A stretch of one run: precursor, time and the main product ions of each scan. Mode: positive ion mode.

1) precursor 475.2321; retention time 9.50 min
peaks <- data.frame(MZ = c(93.070, 95.049, 95.086, 107.086, 109.065, 109.101, 121.101, 123.081, 133.101, 137.096, 145.102, 149.096, 153.091, 157.101, 159.117, 161.096, 171.116, 185.132, 187.113, 187.148, 189.091, 241.122, 269.155, 295.171, 337.180, 397.199, 429.224, 457.268),
  i = c(59, 71, 100, 88, 77, 56, 63, 83, 97, 59, 52, 82, 55, 78, 80, 84, 62, 70, 71, 54, 56, 63, 54, 69, 71, 76, 64, 52))

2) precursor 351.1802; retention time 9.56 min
peaks <- data.frame(MZ = c(83.049, 107.086, 119.086, 145.101, 147.117, 157.101, 161.133, 163.112, 167.070, 171.116, 173.096, 173.132, 177.091, 181.086, 185.133, 191.106, 199.112, 213.127, 217.122, 219.101, 231.138, 237.110, 251.128, 259.132, 273.149, 301.144, 319.156, 333.169),
  i = c(91, 28, 32, 27, 32, 26, 41, 27, 83, 32, 25, 24, 29, 43, 26, 26, 25, 37, 25, 51, 33, 34, 100, 25, 41, 48, 36, 30))

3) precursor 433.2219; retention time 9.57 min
peaks <- data.frame(MZ = c(95.086, 107.085, 119.086, 121.102, 145.101, 149.096, 157.101, 159.117, 171.117, 173.096, 173.133, 175.112, 183.117, 185.132, 187.112, 195.117, 213.127, 225.128, 239.144, 253.123, 267.138, 281.154, 295.170, 309.185, 355.191, 383.187, 397.201, 401.194),
  i = c(77, 86, 68, 84, 65, 61, 52, 77, 68, 81, 65, 53, 52, 55, 63, 57, 76, 55, 55, 52, 52, 55, 55, 51, 100, 70, 70, 91))

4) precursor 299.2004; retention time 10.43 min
peaks <- data.frame(MZ = c(81.070, 83.086, 91.054, 93.070, 95.085, 97.065, 97.101, 107.085, 109.101, 111.080, 119.086, 121.101, 123.081, 123.117, 127.112, 133.101, 147.117, 203.180, 221.190, 225.128, 230.248, 231.174, 239.143, 249.185, 258.243, 267.198, 281.215, 299.204),
  i = c(52, 37, 18, 26, 53, 25, 22, 35, 48, 25, 29, 34, 18, 22, 76, 34, 29, 19, 23, 19, 19, 21, 33, 84, 37, 32, 31, 100))

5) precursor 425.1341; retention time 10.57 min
peaks <- data.frame(MZ = c(81.070, 107.085, 109.065, 121.101, 123.080, 357.147, 375.155, 384.208, 398.174),
  i = c(2, 2, 2, 2, 2, 100, 2, 20, 3))

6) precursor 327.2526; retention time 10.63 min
peaks <- data.frame(MZ = c(79.054, 81.070, 83.086, 85.065, 91.054, 93.070, 95.049, 95.085, 99.080, 105.070, 107.085, 109.065, 109.101, 119.085, 121.101, 123.080, 133.101, 135.117, 137.096, 147.117, 151.112, 161.133, 259.206, 277.216, 295.227, 309.243, 310.310, 327.251),
  i = c(5, 11, 4, 3, 3, 8, 7, 11, 5, 3, 7, 5, 7, 4, 9, 4, 4, 6, 4, 4, 6, 3, 3, 78, 100, 7, 4, 54))

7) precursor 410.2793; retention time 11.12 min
peaks <- data.frame(MZ = c(79.969, 194.177, 219.172, 234.147, 240.956, 250.279, 322.705, 343.063, 374.303, 393.247, 410.278),
  i = c(3, 4, 4, 16, 4, 4, 4, 4, 100, 4, 37))

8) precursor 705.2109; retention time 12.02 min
peaks <- data.frame(MZ = c(91.057, 93.054, 167.055, 223.064, 224.063, 225.043, 225.062, 285.008, 286.008, 287.008, 288.008, 299.062, 300.062, 301.059, 302.061, 355.070, 356.071, 357.068, 358.068, 359.028, 360.028, 361.025, 362.026, 372.102, 373.098, 430.089, 431.089, 432.087),
  i = c(100, 14, 20, 30, 12, 23, 15, 22, 21, 19, 14, 28, 30, 28, 17, 29, 49, 44, 32, 25, 29, 33, 24, 16, 13, 13, 17, 20))

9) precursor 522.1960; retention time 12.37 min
peaks <- data.frame(MZ = c(83.102, 89.953, 122.111, 156.807, 293.791, 294.900, 345.983, 358.308, 360.324, 385.180, 386.182),
  i = c(2, 2, 2, 2, 2, 2, 3, 100, 35, 2, 13))

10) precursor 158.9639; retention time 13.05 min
peaks <- data.frame(MZ = c(77.014, 90.977, 100.076, 109.040, 118.040, 132.056, 136.051),
  i = c(6, 100, 2, 4, 12, 3, 15))

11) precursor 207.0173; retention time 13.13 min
peaks <- data.frame(MZ = c(102.956, 115.964, 116.972, 133.975, 138.980, 156.991, 165.113, 165.991, 184.001, 207.018),
  i = c(2, 100, 9, 47, 2, 11, 2, 7, 15, 2))

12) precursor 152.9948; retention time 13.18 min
peaks <- data.frame(MZ = c(79.997, 88.004, 88.023, 88.952, 89.002, 97.010, 98.007, 98.017, 100.014, 101.011, 102.022, 106.963, 109.020, 111.020, 111.968, 112.018, 115.964, 117.959, 118.967, 121.023, 127.989, 129.979, 130.017, 133.974, 135.970, 138.980, 140.975, 152.995),
  i = c(8, 17, 4, 22, 100, 9, 54, 7, 35, 17, 2, 6, 5, 7, 82, 49, 6, 30, 6, 2, 3, 43, 4, 4, 16, 2, 11, 8))

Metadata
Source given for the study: environmental samples
Acquired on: Q Exactive
Preparation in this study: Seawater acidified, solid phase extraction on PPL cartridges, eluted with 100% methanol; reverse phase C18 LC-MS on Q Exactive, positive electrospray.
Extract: solid phase extraction (PPL), methanol
Method: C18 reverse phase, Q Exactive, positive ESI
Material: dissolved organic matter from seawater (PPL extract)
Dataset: Lab ETNP 2017 and 2018
Tags: DOM, marine metabolomes
Repository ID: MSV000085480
